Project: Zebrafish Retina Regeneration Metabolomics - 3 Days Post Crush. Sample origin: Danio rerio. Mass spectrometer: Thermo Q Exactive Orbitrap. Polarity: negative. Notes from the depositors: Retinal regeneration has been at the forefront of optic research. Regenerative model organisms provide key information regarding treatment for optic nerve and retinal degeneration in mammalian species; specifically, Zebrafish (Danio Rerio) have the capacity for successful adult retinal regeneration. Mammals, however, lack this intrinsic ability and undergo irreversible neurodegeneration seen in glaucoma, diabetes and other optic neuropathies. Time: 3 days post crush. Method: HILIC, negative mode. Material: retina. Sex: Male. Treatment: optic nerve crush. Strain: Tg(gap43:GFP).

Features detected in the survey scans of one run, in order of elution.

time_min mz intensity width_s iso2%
4.11 328.485 2.3e5 4 -
4.11 146.866 2.0e5 22 -
4.11 144.869 2.0e5 21 -
4.11 200.806 1.6e5 19 -
4.13 180.016 1.3e6 6 -
4.13 136.107 5.1e5 7 -
4.13 132.945 4.3e5 8 -
4.13 261.128 3.2e5 4 -
4.13 178.037 2.8e5 5 -
4.13 125.990 2.2e5 6 -
4.13 234.081 1.7e5 4 -
4.13 79.956 1.6e5 6 -
4.13 150.886 1.5e5 22 -
4.13 106.980 8.3e4 4 -
4.15 130.956 1.0e6 17 -
4.15 153.868 5.4e5 6 -
4.15 330.070 4.6e5 7 -
4.15 132.954 4.5e5 18 -
4.15 182.950 4.4e5 5 -
4.15 184.947 1.3e5 4 -
4.15 196.895 1.3e5 7 -
4.15 347.000 8.3e4 5 -
4.15 270.943 8.1e4 24 -
4.16 571.132 1.2e6 5 33
4.16 210.044 1.1e6 6 -
4.16 134.864 9.8e5 3 -
4.16 535.156 5.4e5 7 -
4.16 385.010 4.8e5 6 -
4.16 263.141 4.7e5 4 -
4.16 136.862 4.5e5 28 -
4.16 109.040 3.9e5 36 -
4.16 263.950 3.5e5 15 -
4.16 155.865 3.1e5 6 -
4.16 211.929 2.7e5 19 -
4.16 224.917 2.2e5 5 -
4.16 173.045 2.1e5 9 -
4.16 206.942 1.8e5 34 -
4.16 352.091 1.6e5 8 -
4.16 265.948 1.3e5 14 -
4.16 322.023 1.2e5 15 -
4.16 349.171 7.3e4 6 -
4.18 134.865 6.1e5 28 -
4.18 325.033 5.7e5 12 36
4.18 367.000 2.5e5 8 -
4.18 257.820 2.3e5 10 -
4.18 255.823 2.2e5 10 -
4.18 162.933 2.1e5 5 -
4.18 593.115 2.1e5 6 -
4.18 243.045 1.8e5 4 -
4.18 365.051 1.4e5 12 -
4.18 155.874 1.3e5 28 -
4.18 203.946 1.0e5 13 -
4.18 132.020 9.1e4 38 -
4.18 259.817 8.4e4 7 -
4.18 557.137 7.9e4 8 -
4.18 615.096 7.7e4 9 -
4.18 138.859 7.5e4 28 -
4.20 134.864 8.9e5 28 -
4.20 136.107 5.8e5 5 -
4.20 188.056 1.5e5 6 -
4.20 105.017 1.2e5 23 -
4.20 162.939 1.1e5 13 -
4.20 176.884 8.0e4 23 -
4.20 384.989 7.4e4 10 -
4.22 147.092 8.3e4 32 -
4.23 101.023 3.9e5 18 -
4.23 97.040 3.7e5 36 -
4.23 91.029 2.5e5 34 -
4.23 349.077 2.4e5 14 -
4.23 121.030 2.1e5 26 -
4.23 142.924 1.8e5 13 -
4.23 382.992 9.9e4 12 -
4.23 236.919 8.3e4 12 -
4.23 232.940 8.2e4 15 -
4.25 161.935 8.9e5 14 -
4.25 217.854 3.8e5 14 -
4.25 293.152 2.4e5 4 -
4.25 170.833 2.3e5 30 -
4.25 132.923 1.3e5 30 -
4.25 157.944 1.1e5 13 -
4.27 195.906 1.3e6 13 -
4.27 239.913 2.4e5 13 -
4.27 294.832 1.4e5 10 -
4.27 284.268 1.2e5 37 -
4.27 213.926 9.3e4 24 -
4.27 215.877 8.7e4 12 -
4.27 177.903 7.6e4 12 -
4.27 338.796 7.3e4 10 -
4.27 171.830 7.2e4 13 -
4.29 316.891 7.9e5 12 -
4.29 237.917 4.4e5 13 -
4.29 138.987 2.8e5 27 -
4.29 261.128 2.4e5 8 -
4.29 196.902 2.4e5 13 -
4.29 174.887 2.3e5 27 -
4.29 204.942 2.0e5 13 -
4.29 214.859 1.9e5 13 -
4.29 168.836 1.6e5 24 -
4.29 218.852 9.4e4 13 -
4.29 154.928 9.3e4 30 -
4.29 144.030 7.4e4 4 -
4.29 337.797 7.1e4 10 -
4.30 213.880 2.5e5 12 -
4.30 315.894 2.0e5 13 -
4.30 196.904 1.6e5 12 -
4.30 158.937 1.1e5 14 -
4.30 340.797 1.0e5 10 -
4.30 334.798 8.4e4 9 -
4.30 189.882 6.5e4 24 -
4.32 192.911 4.8e5 13 -
4.32 167.836 3.8e5 14 -
4.32 169.833 3.2e5 14 -
4.32 183.934 2.8e5 14 -
4.32 171.832 1.4e5 12 -
4.32 174.947 1.3e5 28 -
4.32 118.969 1.0e5 26 -
4.34 283.265 5.5e5 35 -
4.34 279.085 1.8e5 3 -
4.34 161.913 1.6e5 30 -
4.34 119.946 1.5e5 28 -
4.34 190.859 1.2e5 6 -
4.34 121.003 9.0e4 43 -
4.34 175.124 8.0e4 32 -
4.34 397.081 7.6e4 13 -
4.34 237.953 7.3e4 15 -
4.34 158.935 6.7e4 32 -
4.34 228.994 6.5e4 13 -
4.35 137.990 8.7e4 26 -
4.35 124.051 7.7e4 7 -
4.37 128.998 1.2e5 12 -
4.37 130.995 8.6e4 6 -
4.37 215.083 7.8e4 12 -
4.37 210.958 7.8e4 12 -
4.37 70.945 6.5e4 14 -
4.39 272.056 4.1e5 4 -
4.39 294.038 3.1e5 5 -
4.39 192.052 2.5e5 4 -
4.39 237.092 2.4e5 4 -
4.39 364.951 1.9e5 5 -
4.39 274.880 1.9e5 15 -
4.39 299.075 1.7e5 5 -
4.39 318.083 1.5e5 5 -
4.39 274.053 1.3e5 4 -
4.39 180.956 1.1e5 32 -
4.39 296.035 9.2e4 5 -
4.39 169.123 8.2e4 43 -
4.39 134.035 7.2e4 31 -
4.39 223.029 6.6e4 7 -
4.41 336.899 2.8e5 14 -
4.41 136.990 2.1e5 31 -
4.41 94.980 1.4e5 31 -
4.41 196.994 1.3e5 18 -
4.41 83.024 9.4e4 34 -
4.41 68.013 9.0e4 43 -
4.41 312.909 7.5e4 18 -
4.41 85.003 6.5e4 74 -
4.42 84.008 1.2e6 22 -
4.42 119.016 1.2e6 7 -
4.42 149.045 1.1e6 6 -
4.42 179.038 9.8e5 8 -
4.42 131.034 4.4e5 7 -
4.42 156.001 4.1e5 31 -
4.42 113.023 3.9e5 7 -
4.42 415.221 3.2e5 5 -
4.42 140.985 3.2e5 9 -
4.42 121.040 2.6e5 40 -
4.42 262.094 2.5e5 6 -
4.42 107.024 2.2e5 52 -
4.42 290.137 1.9e5 4 -
4.42 71.013 1.8e5 7 -
4.42 136.051 1.7e5 36 -
4.42 156.912 1.7e5 23 -
4.42 245.984 1.6e5 9 -
4.42 122.035 1.5e5 38 -
4.42 207.051 1.5e5 6 -
4.42 174.954 1.3e5 27 -
4.42 244.083 1.2e5 5 -
4.42 95.024 1.2e5 89 -
4.42 196.025 1.1e5 19 -
4.42 289.909 9.8e4 20 -
4.42 147.019 9.7e4 50 -
4.42 165.022 9.6e4 6 -
4.42 195.051 9.6e4 7 -
4.42 178.062 9.4e4 36 -
4.42 202.072 9.1e4 7 -
4.42 112.922 9.0e4 12 -
4.42 233.030 8.7e4 8 -
4.42 87.019 8.5e4 22 -
4.42 165.040 7.8e4 37 -
4.42 346.067 7.7e4 19 -
4.42 112.987 7.5e4 7 -
4.42 125.035 7.1e4 12 -
4.42 120.016 6.8e4 9 -
4.42 201.957 6.5e4 42 -
4.44 178.037 4.9e5 8 -
4.44 300.194 2.4e5 3 -
4.44 293.152 2.3e5 6 -
4.44 212.929 1.4e5 16 -
4.44 123.019 1.2e5 21 -
4.44 213.015 1.1e5 23 -
4.44 234.062 9.9e4 8 -
4.44 270.004 8.7e4 37 -
4.44 133.076 8.7e4 36 -
4.44 335.903 8.3e4 13 -
4.44 218.963 7.6e4 6 -
4.44 172.142 7.4e4 50 -
4.46 350.861 6.8e5 16 11
4.46 273.884 5.8e5 16 -
4.46 209.934 4.7e5 22 34
4.46 417.323 2.3e5 32 -
4.46 250.982 1.7e5 17 -
4.46 270.889 1.5e5 17 -
4.46 96.008 8.5e4 25 -
4.48 237.092 2.6e5 5 -
4.48 104.024 2.1e5 40 -
4.48 234.922 1.0e5 20 -
4.49 232.925 1.0e6 21 -
4.49 288.910 6.2e5 19 -
4.49 257.975 5.8e5 22 -
4.49 299.071 4.8e5 7 -
4.49 290.895 3.5e5 19 51
4.49 285.086 2.8e5 8 -
4.49 364.890 2.5e5 19 -
4.49 287.912 2.4e5 19 -
4.49 261.042 2.3e5 7 -
4.49 233.925 1.6e5 19 -
4.49 239.060 1.2e5 15 -
4.49 314.932 1.1e5 15 -
4.49 370.870 1.1e5 16 -
4.51 136.891 6.2e5 15 -
4.51 236.953 5.0e5 26 -
4.51 194.049 2.7e5 5 -
4.51 344.220 1.5e5 4 -
4.51 377.049 9.5e4 7 -
4.51 263.039 9.0e4 6 -
4.51 220.065 6.6e4 4 -
4.53 189.034 9.3e5 5 -
4.53 310.903 4.2e5 22 -
4.53 161.935 3.2e5 5 -
4.53 271.107 1.9e5 4 -
4.53 238.913 1.9e5 4 -
4.53 155.046 1.5e5 6 -
4.53 311.902 8.3e4 23 -
4.55 136.107 6.9e5 9 -
4.55 235.109 5.6e5 4 -
4.55 160.998 3.6e5 7 -
4.55 180.033 1.8e5 6 -
4.55 162.995 1.1e5 7 -
4.55 105.018 1.0e5 29 -
4.55 329.113 9.9e4 5 -
4.55 218.981 6.7e4 5 -
4.56 148.062 1.1e6 5 -
4.56 185.043 5.8e5 7 -
4.56 229.070 2.0e5 6 -
4.56 428.839 1.5e5 5 -
4.56 366.887 1.3e5 17 -
4.56 268.902 1.0e5 21 -
4.56 219.979 9.1e4 7 -
4.56 171.027 7.7e4 13 -
4.58 277.006 1.3e6 6 -
4.58 368.872 3.2e5 15 -
4.58 313.932 2.1e5 18 -
4.58 335.953 1.5e5 19 -
4.58 278.005 1.0e5 7 -
4.58 279.003 9.9e4 10 -
4.58 354.984 7.3e4 6 -
4.60 199.028 5.5e5 8 -
4.60 253.093 3.9e5 6 -
4.60 247.113 3.7e5 4 -
4.60 101.023 3.5e5 8 -
4.60 241.075 2.4e5 7 -
4.60 346.126 1.4e5 5 -
4.60 202.965 9.6e4 8 -
4.60 181.017 6.6e4 10 -
4.62 265.120 1.1e6 4 -
4.62 73.028 1.0e6 37 -
4.62 278.056 5.1e5 7 35
4.62 302.100 3.2e5 6 -
4.62 206.068 2.0e5 3 -
4.62 422.036 1.2e5 4 -
4.62 223.064 8.2e4 7 -
4.62 116.024 7.0e4 36 -
4.63 228.051 7.6e5 6 -
4.63 413.178 4.8e5 6 -
4.63 308.127 3.9e5 6 -
4.63 171.088 3.8e5 5 -
4.63 288.995 3.7e5 20 -
4.63 260.060 3.5e5 5 -
4.63 296.122 3.0e5 7 -
4.63 147.045 2.2e5 7 -
4.63 286.001 1.9e5 20 -
4.63 341.192 1.9e5 4 -
4.63 320.145 1.9e5 4 -
4.63 338.038 1.8e5 5 -
4.63 168.085 1.8e5 5 -
4.63 265.077 1.8e5 5 -
4.63 246.075 1.7e5 9 -
4.63 272.000 1.5e5 6 -
4.63 267.080 1.4e5 5 -
4.63 343.054 1.2e5 5 -
4.63 222.030 9.9e4 5 -
4.63 106.040 9.5e4 38 -
4.63 310.010 9.1e4 6 -
4.63 295.068 8.3e4 6 -
4.63 251.092 8.0e4 8 -
4.63 290.052 7.9e4 5 -
4.63 116.920 7.3e4 6 -
4.63 140.011 7.0e4 28 -
4.63 255.070 6.9e4 7 -
4.63 346.880 6.5e4 17 -
4.65 252.095 1.3e6 10 -
4.65 165.075 1.2e6 5 -
4.65 166.037 1.1e6 10 -
4.65 363.174 8.9e5 5 -
4.65 170.095 4.5e5 6 85
4.65 243.063 3.6e5 5 -
4.65 170.096 3.1e5 6 -
4.65 230.048 2.9e5 6 -
4.65 170.085 2.0e5 4 -
4.65 357.154 1.9e5 6 -
4.65 362.171 1.1e5 4 -
4.65 164.067 9.3e4 4 -
4.65 159.029 9.1e4 9 -
4.65 268.069 8.9e4 9 -
4.65 152.061 7.5e4 5 -
4.65 221.030 7.1e4 21 -
4.67 238.080 1.4e5 9 -
4.67 458.131 9.3e4 10 -
4.67 434.086 7.9e4 7 -
4.67 241.218 6.8e4 42 -
4.69 261.030 7.7e4 4 -
4.69 439.160 7.7e4 4 -
4.70 328.082 2.9e5 6 -
4.70 168.836 1.8e5 5 -
4.70 125.898 1.6e5 21 -
4.70 298.963 1.5e5 7 -
4.70 300.961 8.9e4 7 -
4.70 334.099 7.3e4 8 -
4.72 127.025 4.6e5 4 -
4.72 147.946 1.7e5 30 -
4.72 177.968 8.4e4 12 -
4.72 223.020 6.7e4 6 -
4.72 457.133 6.6e4 7 -
4.74 346.055 3.4e5 13 -
4.74 347.052 3.0e5 12 -
4.74 271.941 1.9e5 17 -
4.74 348.050 1.4e5 7 -
4.74 317.977 1.3e5 15 -
4.74 316.980 1.2e5 19 -
4.76 156.944 7.5e5 13 -
4.76 123.901 5.3e5 26 -
4.76 99.925 2.4e5 7 -
4.76 114.948 2.4e5 13 -
4.76 125.899 2.3e5 26 36
4.76 238.969 2.0e5 17 -
4.76 238.913 1.2e5 15 -
4.76 269.055 1.1e5 5 -
4.77 220.065 4.3e5 4 -
4.77 475.167 1.1e5 7 -
4.77 215.140 1.1e5 4 -
4.77 340.044 7.6e4 8 -
4.79 601.154 1.2e6 5 29
4.79 318.062 7.1e5 7 30
4.79 364.089 6.3e5 7 -
4.79 400.021 5.1e5 6 -
4.79 345.081 3.4e5 6 -
4.79 625.199 3.3e5 5 -
4.79 283.083 2.6e5 5 -
4.79 683.114 2.6e5 5 -
4.79 453.185 2.4e5 6 -
4.79 587.160 1.9e5 5 -
4.79 458.048 1.8e5 7 -
4.79 150.041 1.7e5 7 -
4.79 399.024 1.6e5 7 -
4.79 440.075 1.5e5 7 -
4.79 367.102 1.5e5 6 -
4.79 398.026 1.3e5 6 -
4.79 736.278 1.1e5 4 -
4.79 628.174 1.0e5 4 -
4.79 459.045 9.5e4 6 -
4.79 460.043 7.4e4 5 -
4.79 681.119 6.9e4 4 -
4.81 380.062 1.0e5 7 -
4.83 136.107 1.2e6 12 -
4.83 195.906 7.2e5 13 -
4.83 145.014 2.9e5 32 -
4.83 192.911 2.5e5 13 -
4.83 99.008 1.4e5 31 -
4.83 196.902 1.3e5 14 -
4.84 114.933 1.3e6 48 -
4.84 235.954 5.0e5 12 -
4.86 111.019 3.9e5 9 -
4.86 310.903 2.6e5 8 -
4.86 288.900 1.8e5 17 -
4.86 235.109 1.6e5 3 -
4.86 289.897 1.4e5 17 -
4.86 348.866 7.1e4 15 -
4.88 257.975 4.4e5 12 -
4.88 155.009 4.1e5 5 -
4.88 226.997 3.6e5 18 -
